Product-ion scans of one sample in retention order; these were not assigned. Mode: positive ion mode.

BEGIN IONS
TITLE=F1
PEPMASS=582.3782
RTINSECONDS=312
102.0723 55
124.0856 27
131.0782 7
133.0913 100
146.0988 19
155.1045 13
177.1192 38
178.1234 6
180.1097 11
460.1710 7
END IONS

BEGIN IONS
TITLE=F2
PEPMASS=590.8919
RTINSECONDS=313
102.0727 20
133.0909 100
144.0828 31
166.0953 18
177.1187 62
180.1085 16
188.1102 15
221.1462 22
343.1783 15
344.1877 24
END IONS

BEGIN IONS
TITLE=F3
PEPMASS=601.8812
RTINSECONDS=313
102.0717 18
124.0854 20
133.0910 100
144.0827 26
146.0994 15
155.1050 25
166.0957 15
177.1191 55
180.1090 16
221.1484 21
END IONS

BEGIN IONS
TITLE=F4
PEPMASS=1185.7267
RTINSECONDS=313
133.0910 5
155.0766 9
156.0823 4
173.0896 4
175.1032 4
177.1197 7
180.1063 4
205.1137 3
1181.7511 4
1185.7279 100
END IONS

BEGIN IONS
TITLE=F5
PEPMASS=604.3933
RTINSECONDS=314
102.0723 38
111.0774 8
124.0857 30
131.0744 6
133.0916 100
134.0956 7
146.0997 20
155.1046 20
175.1033 6
177.1192 44
END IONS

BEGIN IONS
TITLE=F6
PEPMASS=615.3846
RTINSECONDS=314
102.0722 14
124.0858 11
133.0915 100
134.0946 10
144.0829 53
155.1050 10
166.0967 27
177.1196 73
188.1106 16
221.1470 20
END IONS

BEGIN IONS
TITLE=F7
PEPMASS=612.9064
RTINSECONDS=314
102.0719 14
124.0851 15
133.0914 100
144.0827 40
155.1049 13
166.0960 22
177.1195 66
221.1469 18
468.2673 14
593.3572 12
END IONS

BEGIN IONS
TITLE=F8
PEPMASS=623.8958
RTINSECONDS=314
133.0915 100
144.0823 75
166.0964 46
177.1195 88
188.1098 26
210.1244 13
221.1469 26
311.1501 15
466.2522 14
622.0554 15
END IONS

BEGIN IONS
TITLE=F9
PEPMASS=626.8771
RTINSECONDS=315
133.0915 9
144.0824 9
166.0963 6
177.1190 7
188.1106 3
377.1863 5
623.3675 5
623.8683 6
624.3676 5
626.8781 100
END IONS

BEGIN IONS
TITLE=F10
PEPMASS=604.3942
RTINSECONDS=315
102.0719 39
111.0786 9
124.0860 31
133.0916 100
134.0946 7
146.1001 13
155.1056 20
168.1127 7
177.1187 38
180.1101 7
END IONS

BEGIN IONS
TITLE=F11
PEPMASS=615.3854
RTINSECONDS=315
102.0723 19
124.0859 10
133.0918 100
144.0830 49
146.1008 7
155.1045 10
166.0971 29
177.1189 66
188.1115 13
221.1466 19
END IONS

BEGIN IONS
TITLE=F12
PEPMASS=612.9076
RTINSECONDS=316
133.0916 100
144.0824 40
166.0961 29
177.1192 78
221.1481 29
344.1867 21
468.2680 59
469.2733 24
593.3571 48
594.3635 24
END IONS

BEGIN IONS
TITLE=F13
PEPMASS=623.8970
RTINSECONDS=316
102.0721 27
124.0853 19
133.0917 100
146.0987 21
155.1054 23
177.1193 52
221.1476 16
339.1487 18
466.2530 16
622.0559 16
END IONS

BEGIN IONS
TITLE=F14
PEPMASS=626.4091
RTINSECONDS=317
102.0725 35
124.0863 27
133.0922 100
134.0946 6
146.0998 16
155.1063 22
177.1197 46
221.1484 7
468.2690 10
593.3600 7
END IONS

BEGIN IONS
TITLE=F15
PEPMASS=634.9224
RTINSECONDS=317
102.0722 11
133.0920 100
144.0832 33
155.1057 14
166.0971 20
177.1199 69
221.1481 19
343.1445 12
510.2473 44
511.2496 15
END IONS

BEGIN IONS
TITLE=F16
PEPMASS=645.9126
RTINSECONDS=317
133.0916 100
134.0947 13
144.0831 73
166.0976 56
177.1200 82
188.1111 35
210.1256 16
221.1477 30
377.1867 10
502.2784 11
END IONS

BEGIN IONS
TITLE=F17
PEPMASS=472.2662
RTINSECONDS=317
124.0809 5
168.0728 7
168.1089 4
180.1100 100
181.1125 12
303.1844 16
304.1864 4
345.1951 2
347.1762 17
348.1777 3
END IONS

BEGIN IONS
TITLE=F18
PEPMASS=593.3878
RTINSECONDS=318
343.1974 90
344.2053 100
345.2090 37
346.2118 5
468.2914 26
469.2977 20
470.3059 21
471.3091 5
591.3715 5
593.3888 37
END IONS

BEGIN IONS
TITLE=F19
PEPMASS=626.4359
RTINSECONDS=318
133.0976 28
177.1272 11
301.1806 14
343.1953 18
344.2029 46
345.2056 10
468.2913 100
469.2946 31
593.3857 62
594.3895 25
END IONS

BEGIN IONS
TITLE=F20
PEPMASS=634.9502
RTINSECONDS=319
102.0765 16
133.0977 100
144.0886 36
155.1110 11
166.1034 20
175.1088 10
177.1274 66
221.1570 19
343.1573 11
510.2687 26
END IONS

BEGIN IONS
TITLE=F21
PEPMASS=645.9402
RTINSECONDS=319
102.0756 20
124.0914 16
133.0975 100
144.0894 21
155.1128 22
166.1040 18
177.1272 61
188.1188 18
221.1570 26
377.2035 18
END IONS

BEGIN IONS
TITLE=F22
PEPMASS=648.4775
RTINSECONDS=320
102.0812 39
124.0968 27
131.0863 6
133.1031 100
134.1064 7
146.1127 20
155.1190 24
177.1347 48
199.1504 6
221.1671 9
END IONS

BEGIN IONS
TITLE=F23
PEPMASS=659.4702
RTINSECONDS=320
102.0809 14
124.0967 9
133.1034 100
134.1061 8
144.0952 46
155.1184 11
166.1106 30
177.1346 73
188.1271 15
221.1662 19
END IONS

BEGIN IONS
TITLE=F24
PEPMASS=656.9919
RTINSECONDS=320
102.0809 16
124.0968 15
133.1032 100
144.0957 44
146.1118 8
155.1184 11
166.1108 28
177.1347 83
188.1272 10
221.1659 21
END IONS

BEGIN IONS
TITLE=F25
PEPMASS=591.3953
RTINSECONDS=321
126.1077 4
166.1077 7
180.1249 5
343.2108 63
344.2191 80
345.2271 75
468.3100 13
469.3174 12
470.3297 100
591.3939 4
END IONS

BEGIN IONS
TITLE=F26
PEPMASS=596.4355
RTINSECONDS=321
126.1078 11
166.1078 24
180.1250 12
344.2176 23
345.2288 83
346.2305 46
470.3326 100
471.3324 89
472.3333 19
596.4329 72
END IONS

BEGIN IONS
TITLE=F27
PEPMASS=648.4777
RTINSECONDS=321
102.0815 32
124.0969 33
133.1032 100
134.1060 7
146.1116 20
155.1182 20
168.1253 6
175.1171 6
177.1343 39
221.1669 9
END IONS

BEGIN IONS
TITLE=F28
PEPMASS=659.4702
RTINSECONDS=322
102.0811 14
133.1031 100
144.0954 43
146.1130 9
155.1177 13
166.1105 23
177.1350 74
178.1380 9
188.1246 15
221.1661 20
END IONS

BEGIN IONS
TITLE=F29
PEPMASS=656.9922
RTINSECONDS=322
102.0815 20
124.0968 14
131.0865 9
133.1031 100
144.0951 36
155.1190 10
166.1101 30
177.1346 55
188.1288 11
221.1662 19
END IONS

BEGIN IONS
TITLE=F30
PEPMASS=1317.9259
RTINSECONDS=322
133.1020 9
155.0904 3
159.1247 3
175.1204 3
177.1331 5
221.1638 5
595.4258 19
596.4339 6
1312.9733 3
1317.9301 100
END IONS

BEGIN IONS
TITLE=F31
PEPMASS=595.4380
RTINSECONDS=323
126.1077 10
166.1078 21
180.1248 11
344.2172 15
345.2287 82
346.2303 45
470.3319 100
471.3322 87
472.3328 15
595.4319 76
END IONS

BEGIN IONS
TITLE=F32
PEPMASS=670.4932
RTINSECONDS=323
102.0813 32
124.0966 28
133.1033 100
134.1066 6
146.1121 15
155.1187 19
168.1275 6
177.1347 56
199.1514 6
221.1662 9
END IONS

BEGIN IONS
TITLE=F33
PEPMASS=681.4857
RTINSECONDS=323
102.0803 12
133.1034 100
134.1062 9
144.0953 51
155.1184 11
166.1111 35
177.1347 75
188.1266 15
210.1429 8
221.1667 20
END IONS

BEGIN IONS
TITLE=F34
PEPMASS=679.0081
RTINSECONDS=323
102.0812 10
124.0966 11
131.0867 7
133.1033 100
144.0954 36
155.1190 13
166.1112 25
177.1350 73
188.1268 11
221.1664 23
END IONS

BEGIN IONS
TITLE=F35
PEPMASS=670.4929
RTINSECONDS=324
102.0811 30
124.0965 31
131.0873 6
133.1031 100
134.1064 9
146.1114 22
155.1186 18
175.1188 6
177.1342 48
221.1667 9
END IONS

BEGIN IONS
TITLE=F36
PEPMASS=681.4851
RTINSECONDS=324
102.0807 10
124.0972 8
133.1030 100
144.0952 47
155.1184 13
166.1106 26
175.1180 9
177.1345 59
188.1266 18
221.1664 21
END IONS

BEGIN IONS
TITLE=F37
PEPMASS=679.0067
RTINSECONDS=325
102.0807 10
124.0958 12
133.1027 100
144.0956 42
155.1177 10
166.1109 24
177.1341 72
188.1266 9
199.1489 8
221.1662 21
END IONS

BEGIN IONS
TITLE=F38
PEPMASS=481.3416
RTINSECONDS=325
145.1196 51
161.1526 48
187.1714 70
233.1817 56
243.1684 68
309.2238 70
315.2716 100
327.2359 53
375.3004 61
385.2855 52
END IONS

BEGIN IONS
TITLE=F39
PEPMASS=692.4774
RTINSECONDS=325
102.0810 27
124.0965 25
133.1031 100
134.1061 8
146.1122 16
155.1187 28
177.1348 62
199.1506 8
221.1666 12
692.4777 49
END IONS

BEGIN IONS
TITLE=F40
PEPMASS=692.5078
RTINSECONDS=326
102.0812 32
124.0962 34
133.1030 100
134.1065 8
146.1118 23
155.1181 23
175.1182 6
177.1345 57
199.1500 6
221.1662 10
END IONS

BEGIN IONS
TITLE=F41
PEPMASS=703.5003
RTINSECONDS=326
102.0810 11
124.0962 10
133.1031 100
144.0948 55
155.1182 10
166.1109 35
177.1344 79
188.1266 17
210.1422 8
221.1662 23
END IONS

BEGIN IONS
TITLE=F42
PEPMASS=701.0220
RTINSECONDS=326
102.0808 10
124.0965 12
133.1030 100
144.0949 36
146.1122 8
155.1188 13
166.1107 28
177.1342 70
188.1267 13
221.1657 26
END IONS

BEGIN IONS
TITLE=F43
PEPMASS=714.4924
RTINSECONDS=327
133.1027 11
144.0948 9
166.1107 7
177.1339 7
188.1266 4
221.1654 3
711.4824 8
711.9860 5
712.4864 4
714.4937 100
END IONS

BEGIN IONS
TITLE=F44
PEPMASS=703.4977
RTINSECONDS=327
102.0802 9
124.0954 13
133.1023 100
134.1058 10
144.0945 45
155.1174 9
166.1099 29
177.1336 63
188.1257 16
221.1650 22
END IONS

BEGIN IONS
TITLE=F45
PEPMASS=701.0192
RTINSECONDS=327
102.0800 12
133.1025 100
144.0940 38
146.1111 10
155.1174 17
166.1100 22
177.1336 60
180.1229 8
188.1241 14
221.1647 21
END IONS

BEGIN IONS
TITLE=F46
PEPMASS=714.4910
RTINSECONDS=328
102.0802 21
124.0954 21
133.1023 100
146.1113 15
155.1176 23
175.1179 9
177.1333 67
199.1488 8
221.1641 12
714.4904 98
END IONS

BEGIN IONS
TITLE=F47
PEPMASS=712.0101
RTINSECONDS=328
102.0802 23
124.0958 26
133.1022 100
134.1050 5
146.1113 20
155.1176 24
175.1176 7
177.1334 56
199.1490 8
221.1649 14
END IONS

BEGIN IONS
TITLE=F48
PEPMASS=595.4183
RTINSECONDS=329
166.1050 6
300.2157 4
343.2040 4
344.2121 9
345.2218 59
346.2238 14
470.3210 100
471.3226 31
472.3246 5
595.4189 56
END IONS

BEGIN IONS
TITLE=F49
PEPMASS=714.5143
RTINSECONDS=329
102.0796 32
124.0948 29
133.1011 100
134.1042 6
146.1096 16
155.1163 22
175.1151 7
177.1321 46
199.1477 7
221.1623 11
END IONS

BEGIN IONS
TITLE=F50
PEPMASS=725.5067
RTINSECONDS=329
102.0791 8
124.0950 7
133.1011 100
144.0934 45
155.1158 12
166.1086 33
177.1318 71
188.1245 18
210.1393 8
221.1631 24
END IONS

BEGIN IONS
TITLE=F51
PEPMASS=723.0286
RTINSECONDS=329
102.0791 11
124.0945 10
133.1013 100
144.0927 39
146.1109 9
155.1159 17
166.1084 30
177.1322 64
188.1232 19
221.1634 25
END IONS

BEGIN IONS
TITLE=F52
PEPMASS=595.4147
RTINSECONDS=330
126.1051 3
166.1038 6
343.2022 4
344.2098 10
345.2195 62
346.2216 14
470.3175 100
471.3195 23
472.3223 5
595.4152 58
END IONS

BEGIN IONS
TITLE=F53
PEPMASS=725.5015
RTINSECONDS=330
102.0786 10
124.0940 10
133.1001 100
144.0922 47
155.1144 11
166.1080 45
177.1306 75
188.1224 20
210.1375 12
221.1604 26
END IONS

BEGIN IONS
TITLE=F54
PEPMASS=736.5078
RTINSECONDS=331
102.0786 29
124.0937 24
133.1003 100
146.1090 18
155.1152 23
168.1234 8
175.1145 7
177.1305 58
199.1468 7
221.1609 14
END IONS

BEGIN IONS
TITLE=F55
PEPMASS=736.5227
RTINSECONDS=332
102.0786 30
124.0934 30
133.1000 100
146.1090 20
155.1146 23
168.1228 8
175.1145 8
177.1304 60
199.1465 7
221.1610 13
END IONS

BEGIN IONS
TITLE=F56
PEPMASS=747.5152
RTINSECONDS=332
102.0786 11
124.0935 11
133.0998 100
134.1035 9
144.0918 62
155.1143 11
166.1069 37
177.1302 73
188.1226 26
221.1620 24
END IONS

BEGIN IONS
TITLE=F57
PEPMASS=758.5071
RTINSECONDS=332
133.0996 19
144.0916 10
166.1071 6
177.1299 12
188.1220 5
221.1608 5
755.4993 6
756.0010 4
756.5051 4
758.5085 100
END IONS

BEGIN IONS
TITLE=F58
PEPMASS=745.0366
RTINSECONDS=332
124.0932 9
133.0999 100
144.0914 38
146.1088 8
155.1147 13
166.1070 27
177.1304 55
188.1217 16
199.1466 8
221.1618 21
END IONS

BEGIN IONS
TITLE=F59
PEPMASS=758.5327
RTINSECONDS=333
102.0782 25
124.0932 24
131.0826 7
133.0994 100
146.1075 20
155.1136 28
175.1137 7
177.1296 65
199.1443 11
221.1602 11
END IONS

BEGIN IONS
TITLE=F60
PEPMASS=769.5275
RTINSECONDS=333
102.0781 8
133.0995 100
144.0911 48
155.1136 11
166.1065 35
175.1128 9
177.1295 69
188.1211 22
210.1364 13
221.1600 24
END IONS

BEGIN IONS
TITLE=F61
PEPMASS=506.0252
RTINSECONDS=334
102.0784 51
111.0838 6
124.0929 28
131.0829 5
133.0993 100
134.1024 7
146.1082 13
155.1140 10
177.1295 38
221.1599 4
END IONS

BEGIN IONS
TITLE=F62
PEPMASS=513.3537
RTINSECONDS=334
102.0782 38
124.0930 30
133.0992 100
144.0907 29
146.1079 17
177.1296 58
221.1600 11
393.2479 10
437.2802 11
481.3115 10
END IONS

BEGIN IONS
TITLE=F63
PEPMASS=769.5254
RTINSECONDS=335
124.0929 8
133.0990 100
134.1023 9
144.0910 47
155.1130 9
166.1059 32
175.1130 11
177.1290 61
188.1209 18
221.1589 21
END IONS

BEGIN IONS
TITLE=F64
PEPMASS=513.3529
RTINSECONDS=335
102.0777 41
124.0932 30
133.0990 100
144.0900 33
146.1073 18
166.1053 16
168.1219 13
177.1287 77
180.1191 21
221.1591 19
END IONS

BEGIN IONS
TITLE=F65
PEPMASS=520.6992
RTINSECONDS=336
102.0778 64
111.0833 7
124.0922 36
131.0818 5
133.0986 100
134.1024 6
146.1068 15
155.1137 11
177.1284 40
221.1579 5
END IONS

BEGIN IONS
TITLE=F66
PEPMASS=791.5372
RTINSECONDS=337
124.0920 9
133.0984 100
144.0900 48
155.1132 9
166.1051 44
175.1122 8
177.1281 71
188.1194 22
210.1355 13
221.1589 24
END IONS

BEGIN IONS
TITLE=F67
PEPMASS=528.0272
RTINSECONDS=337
102.0772 39
124.0920 27
133.0982 100
144.0900 18
146.1070 17
155.1136 10
166.1051 9
177.1280 47
221.1584 13
481.3078 10
END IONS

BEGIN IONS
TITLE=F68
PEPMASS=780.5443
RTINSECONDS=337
102.0772 28
124.0922 25
133.0980 100
134.1011 7
146.1059 13
155.1130 21
175.1111 7
177.1281 56
178.1320 8
221.1590 11
END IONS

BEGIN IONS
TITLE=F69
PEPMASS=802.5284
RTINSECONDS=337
102.0772 12
124.0914 12
133.0984 65
144.0897 11
146.1067 11
155.1130 12
166.1048 9
177.1286 44
221.1578 15
802.5302 100
END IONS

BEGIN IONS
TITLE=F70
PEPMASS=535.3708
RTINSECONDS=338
102.0768 46
111.0827 4
124.0913 31
131.0807 4
133.0974 100
134.1006 6
146.1059 18
155.1120 13
177.1268 36
221.1568 4
END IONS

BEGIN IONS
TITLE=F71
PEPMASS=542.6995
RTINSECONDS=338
102.0768 31
124.0910 30
133.0974 100
144.0890 23
146.1060 22
155.1119 12
166.1036 13
177.1271 64
221.1564 12
393.2440 11
END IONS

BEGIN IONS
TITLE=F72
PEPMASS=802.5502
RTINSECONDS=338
102.0768 28
124.0905 24
133.0972 100
134.1008 9
146.1053 21
155.1117 24
175.1109 12
177.1269 69
199.1411 11
221.1572 16
END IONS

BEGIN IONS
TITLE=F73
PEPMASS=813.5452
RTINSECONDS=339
124.0914 9
133.0976 100
144.0891 49
155.1118 12
166.1039 40
177.1266 70
188.1184 22
210.1340 14
221.1564 28
265.1860 10
END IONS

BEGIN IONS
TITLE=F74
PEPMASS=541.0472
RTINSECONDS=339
102.0765 39
124.0913 28
133.0972 100
144.0887 25
146.1062 20
155.1116 10
166.1033 10
177.1268 66
221.1570 11
437.2739 10
END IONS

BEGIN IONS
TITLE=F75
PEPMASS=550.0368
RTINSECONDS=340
102.0755 47
111.0812 5
124.0899 30
131.0798 4
133.0960 100
134.0985 6
146.1041 19
155.1102 14
177.1250 44
221.1544 6
END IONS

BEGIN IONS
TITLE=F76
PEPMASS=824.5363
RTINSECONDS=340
102.0753 17
124.0898 21
131.0796 7
133.0955 100
146.1039 16
155.1099 20
177.1250 62
199.1392 8
221.1541 15
824.5292 41
END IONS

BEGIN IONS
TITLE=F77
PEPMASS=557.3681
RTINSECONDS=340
102.0755 31
124.0898 28
133.0956 100
144.0870 27
146.1037 17
155.1100 10
166.1021 12
177.1252 59
221.1539 11
393.2372 8
END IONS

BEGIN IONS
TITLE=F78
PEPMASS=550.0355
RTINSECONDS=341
102.0746 57
111.0804 6
124.0886 31
131.0792 6
133.0945 100
134.0980 5
146.1025 20
155.1083 12
177.1230 41
180.1125 5
END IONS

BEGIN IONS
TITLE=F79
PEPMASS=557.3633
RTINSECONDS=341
102.0744 37
124.0883 31
133.0944 100
144.0859 23
146.1021 16
155.1078 12
166.0999 16
177.1227 65
221.1519 19
525.3209 10
END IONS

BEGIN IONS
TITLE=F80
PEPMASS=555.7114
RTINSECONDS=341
102.0743 36
124.0885 30
133.0942 100
144.0857 27
146.1025 23
155.1080 12
166.1001 10
177.1230 57
221.1523 13
437.2612 9
END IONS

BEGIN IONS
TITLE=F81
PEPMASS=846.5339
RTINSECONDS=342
102.0746 18
124.0876 20
133.0942 100
144.0848 19
146.1023 20
155.1091 19
166.0996 13
177.1229 65
221.1513 21
846.5337 96
END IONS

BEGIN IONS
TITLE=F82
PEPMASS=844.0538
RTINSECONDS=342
102.0738 19
124.0892 17
133.0942 100
144.0849 12
146.1016 20
155.1082 23
166.1005 13
175.1076 13
177.1230 73
221.1511 17
END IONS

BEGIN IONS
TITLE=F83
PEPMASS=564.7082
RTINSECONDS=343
102.0737 58
111.0786 6
124.0875 34
131.0771 5
133.0936 100
134.0965 6
146.1015 16
155.1072 14
177.1213 44
221.1503 6
END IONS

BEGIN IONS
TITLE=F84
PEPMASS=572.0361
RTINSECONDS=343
102.0737 35
124.0873 29
133.0934 100
144.0845 25
146.1015 22
155.1068 12
166.0978 14
177.1214 66
221.1501 18
481.2870 9
END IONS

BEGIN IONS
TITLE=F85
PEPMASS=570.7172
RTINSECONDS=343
102.0735 38
124.0878 24
133.0932 100
144.0846 27
146.1016 24
155.1078 14
166.0987 15
177.1218 63
188.1134 9
221.1496 15
END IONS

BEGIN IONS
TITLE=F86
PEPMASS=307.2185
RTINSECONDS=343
108.0873 4
122.1036 78
123.1076 6
126.0985 5
136.1191 4
164.1160 15
165.0998 3
182.1277 100
183.1307 11
247.1935 15
END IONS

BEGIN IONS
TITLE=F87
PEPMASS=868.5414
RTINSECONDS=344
102.0739 7
124.0873 10
133.0935 56
144.0846 14
146.1014 8
155.1072 9
166.0988 12
177.1216 41
221.1495 12
868.5427 100
END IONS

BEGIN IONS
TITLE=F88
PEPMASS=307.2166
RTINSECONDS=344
108.0861 4
122.1028 73
123.1063 7
126.0974 5
136.1183 5
164.1141 14
182.1264 100
183.1293 9
247.1919 17
248.1944 3
END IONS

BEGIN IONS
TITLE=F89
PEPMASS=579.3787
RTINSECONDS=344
102.0729 55
111.0782 6
124.0862 33
131.0765 6
133.0921 100
134.0959 6
146.1001 19
155.1060 20
177.1204 43
221.1480 7
END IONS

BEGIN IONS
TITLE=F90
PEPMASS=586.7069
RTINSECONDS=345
102.0727 34
124.0865 30
133.0923 100
144.0831 31
146.1001 19
155.1059 11
166.0970 16
168.1135 10
177.1200 59
221.1478 13
END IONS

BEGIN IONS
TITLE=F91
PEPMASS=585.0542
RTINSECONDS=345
102.0727 40
124.0866 40
133.0921 100
144.0838 27
146.1001 23
155.1060 14
166.0973 16
177.1198 69
221.1479 17
393.2275 10
END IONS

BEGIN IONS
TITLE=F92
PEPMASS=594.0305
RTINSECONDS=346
102.0689 44
124.0819 33
133.0875 100
146.0951 18
155.0998 20
177.1140 47
299.1795 18
300.1856 36
345.1849 45
470.2707 59
END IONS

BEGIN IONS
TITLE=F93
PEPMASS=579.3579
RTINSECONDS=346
102.0686 54
124.0819 39
131.0706 7
133.0874 100
146.0955 16
155.1001 14
166.0889 9
177.1139 44
178.1178 8
221.1409 11
END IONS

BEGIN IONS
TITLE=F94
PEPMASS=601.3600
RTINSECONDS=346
102.0690 30
124.0821 24
133.0873 100
144.0779 26
146.0947 23
155.1005 12
166.0914 15
177.1136 57
221.1404 14
437.2403 8
END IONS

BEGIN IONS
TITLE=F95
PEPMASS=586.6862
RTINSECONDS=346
102.0692 39
111.0725 14
124.0813 34
133.0875 100
134.0903 15
144.0775 29
146.0948 42
166.0912 22
177.1132 87
178.1160 15
END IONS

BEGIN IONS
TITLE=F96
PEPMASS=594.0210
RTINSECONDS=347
102.0670 60
124.0790 37
133.0845 100
146.0919 21
177.1096 45
299.1721 19
300.1798 18
345.1775 67
470.2610 98
471.2619 26
END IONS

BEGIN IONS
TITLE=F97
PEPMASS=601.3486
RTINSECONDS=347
102.0665 30
124.0791 25
133.0843 100
144.0752 25
146.0913 20
155.0966 11
166.0875 14
177.1094 60
221.1350 17
437.2286 10
END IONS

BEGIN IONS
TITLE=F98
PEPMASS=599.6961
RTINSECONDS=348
102.0667 43
124.0795 34
133.0844 100
144.0749 43
146.0915 20
155.0971 18
166.0880 18
177.1098 79
471.2639 24
596.3464 21
END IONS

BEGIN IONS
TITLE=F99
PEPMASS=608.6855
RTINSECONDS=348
102.0668 47
124.0789 35
133.0848 100
146.0916 19
155.0971 19
177.1102 50
180.0999 70
181.1026 9
221.1348 9
303.1666 31
END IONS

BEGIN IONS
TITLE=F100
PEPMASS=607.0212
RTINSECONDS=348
102.0666 45
124.0790 32
133.0847 100
134.0879 9
146.0917 23
155.0972 20
177.1102 48
180.0997 65
221.1359 10
303.1664 29
END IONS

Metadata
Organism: Homo sapiens
Instrument: maXis
Study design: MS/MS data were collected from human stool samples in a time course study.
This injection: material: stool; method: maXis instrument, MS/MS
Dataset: Human Stool Study from Human Stool
